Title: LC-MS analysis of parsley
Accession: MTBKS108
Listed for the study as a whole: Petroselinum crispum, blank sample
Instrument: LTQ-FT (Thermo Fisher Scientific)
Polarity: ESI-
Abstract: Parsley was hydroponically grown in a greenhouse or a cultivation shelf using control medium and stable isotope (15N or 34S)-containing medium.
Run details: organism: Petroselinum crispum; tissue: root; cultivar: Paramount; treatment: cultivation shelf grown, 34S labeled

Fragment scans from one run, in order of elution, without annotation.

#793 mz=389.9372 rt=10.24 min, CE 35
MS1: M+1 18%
273.040  389; 274.068  367; 275.008  1000
275.958  297; 345.875  72

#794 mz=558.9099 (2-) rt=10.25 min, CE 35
174.868  111; 289.063  240; 403.123  231
405.348  180; 414.110  204; 440.691  109
445.073  756; 468.849  448; 471.113  284
474.075  187; 486.783  92; 487.384  248
512.291  843; 513.115  1000; 514.191  198
550.039  140

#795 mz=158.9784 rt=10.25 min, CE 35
114.858  1000; 130.995  65

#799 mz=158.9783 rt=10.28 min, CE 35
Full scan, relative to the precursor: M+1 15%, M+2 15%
114.958  1000; 130.946  56

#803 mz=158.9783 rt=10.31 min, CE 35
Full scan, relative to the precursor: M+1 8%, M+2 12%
114.872  1000; 130.944  58

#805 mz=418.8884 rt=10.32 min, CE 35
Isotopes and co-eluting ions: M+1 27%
272.997  1000; 274.034  128; 275.037  12
288.885  11; 305.005  63; 375.000  19

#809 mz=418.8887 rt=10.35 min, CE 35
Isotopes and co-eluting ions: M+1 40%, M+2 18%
159.035  11; 272.963  1000; 274.084  68
275.050  13; 289.055  10; 304.358  32
305.012  36; 372.002  11; 372.982  17
400.108  11

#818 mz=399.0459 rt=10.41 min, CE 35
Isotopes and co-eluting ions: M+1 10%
153.093  82; 171.025  1000; 227.085  124
245.127  429; 285.157  27; 307.104  209
310.991  12; 353.052  122; 354.664  15
357.117  13

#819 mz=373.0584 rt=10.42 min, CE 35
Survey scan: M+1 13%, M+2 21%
114.946  96; 158.917  1000; 244.937  12
259.140  375; 289.221  30; 304.901  50
327.068  181; 345.074  29; 355.087  14
362.913  12

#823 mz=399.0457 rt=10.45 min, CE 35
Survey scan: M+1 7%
152.954  90; 170.959  1000; 227.064  129
245.030  363; 285.050  12; 307.000  215
325.105  26; 353.125  35; 363.011  11
371.323  16; 380.865  44

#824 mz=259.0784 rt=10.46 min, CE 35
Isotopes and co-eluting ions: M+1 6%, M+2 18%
145.057  14; 190.966  12; 196.040  58
213.066  1000; 215.010  13; 230.991  186
240.949  13

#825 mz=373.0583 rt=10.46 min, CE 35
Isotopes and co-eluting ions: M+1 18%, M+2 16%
158.992  1000; 255.989  11; 259.179  421
287.898  10; 289.098  51; 304.962  79
309.142  15; 327.141  225; 329.037  45
330.813  14; 345.044  13; 355.174  20

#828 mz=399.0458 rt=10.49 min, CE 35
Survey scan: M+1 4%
152.968  119; 170.995  1000; 226.977  59
245.124  435; 283.019  21; 302.947  11
306.985  258; 314.982  11; 325.028  25
352.995  61; 354.365  10; 355.040  17
361.679  13; 381.147  17

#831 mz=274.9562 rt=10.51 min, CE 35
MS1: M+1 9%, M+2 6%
114.940  64; 117.037  46; 158.982  1000
160.044  215; 161.021  996; 188.133  10
190.938  566; 199.909  13; 201.001  59
202.973  30; 210.972  11; 215.159  22
219.174  14; 229.045  187; 230.966  571
233.070  13; 257.091  66; 258.275  12

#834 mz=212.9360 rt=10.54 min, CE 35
128.896  113; 166.967  1000

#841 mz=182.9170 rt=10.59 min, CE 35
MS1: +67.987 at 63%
59.066  30; 71.941  25; 72.921  25
88.942  38; 93.006  14; 96.966  1000
100.901  95; 115.012  50; 132.013  14
138.910  99; 141.090  46; 144.100  74
153.014  16; 162.832  16; 164.059  284
164.843  91

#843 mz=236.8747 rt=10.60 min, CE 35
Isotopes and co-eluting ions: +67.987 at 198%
96.905  582; 100.984  36; 101.974  54
125.037  188; 145.822  1000; 146.948  36
152.919  136; 157.993  53; 163.965  56
169.029  623; 173.140  67; 182.996  53
184.970  45; 191.090  639; 192.065  281
192.913  998; 203.248  27; 214.939  73
219.099  204

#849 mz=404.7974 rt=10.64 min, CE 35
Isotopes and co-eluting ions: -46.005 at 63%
144.952  31; 153.115  36; 226.987  32
229.212  36; 236.872  12; 243.136  23
244.899  145; 253.139  28; 257.891  21
259.053  74; 260.901  148; 264.902  1000
267.043  690; 276.891  10; 283.183  39
306.179  62; 307.249  107; 312.042  31
313.019  55; 314.803  565; 319.053  16
320.253  173; 320.905  391; 330.868  90
343.144  38; 359.183  17; 360.920  271
386.375  94

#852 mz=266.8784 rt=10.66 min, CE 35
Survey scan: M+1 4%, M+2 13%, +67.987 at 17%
182.935  1000; 198.882  30; 220.916  813

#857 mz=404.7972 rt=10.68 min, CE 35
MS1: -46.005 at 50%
228.054  32; 228.953  15; 231.002  30
232.050  21; 236.970  90; 248.902  18
260.055  50; 260.836  42; 264.978  1000
266.870  702; 270.808  10; 290.846  23
313.308  25; 315.044  223; 319.005  52
321.034  305; 359.059  28; 361.089  65
385.091  43

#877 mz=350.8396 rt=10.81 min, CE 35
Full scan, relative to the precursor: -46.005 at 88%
100.880  70; 210.993  10; 221.080  18
246.917  26; 264.944  592; 267.002  1000
278.118  21; 279.141  11; 280.923  43
282.838  20; 304.134  18; 304.835  53

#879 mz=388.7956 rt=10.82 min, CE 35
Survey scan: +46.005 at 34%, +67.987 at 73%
304.857  1000

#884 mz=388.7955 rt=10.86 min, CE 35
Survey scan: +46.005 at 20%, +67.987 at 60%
304.840  1000

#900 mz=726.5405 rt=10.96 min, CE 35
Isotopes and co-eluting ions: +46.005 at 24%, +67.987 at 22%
450.841  15; 586.771  35; 588.685  1000
590.781  40; 639.502  32; 640.687  25
642.642  37

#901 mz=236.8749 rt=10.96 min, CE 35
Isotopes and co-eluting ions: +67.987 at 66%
96.957  1000; 146.063  80; 153.187  126
163.900  25; 178.191  45; 191.035  169
192.211  222; 193.105  150; 203.148  25

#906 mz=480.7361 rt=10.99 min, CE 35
312.947  11; 394.889  15; 396.783  1000

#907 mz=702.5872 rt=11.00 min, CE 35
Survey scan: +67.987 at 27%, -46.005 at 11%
526.151  48; 533.573  38; 543.018  10
550.941  11; 562.596  14; 564.935  57
581.967  25; 602.985  13; 608.042  12
616.657  69; 618.637  1000; 630.730  21
634.748  17; 646.684  19; 656.287  22
679.846  18

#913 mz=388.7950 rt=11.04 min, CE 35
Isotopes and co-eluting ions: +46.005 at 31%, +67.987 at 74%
304.867  1000

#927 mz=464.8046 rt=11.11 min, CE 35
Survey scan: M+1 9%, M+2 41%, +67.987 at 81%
159.117  122; 272.739  108; 295.163  288
297.272  91; 302.915  774; 326.164  104
378.353  1000; 378.988  737; 381.374  730
404.746  76; 418.844  117

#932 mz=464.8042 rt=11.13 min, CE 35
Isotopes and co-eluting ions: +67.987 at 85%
296.750  184; 378.227  14; 380.651  1000
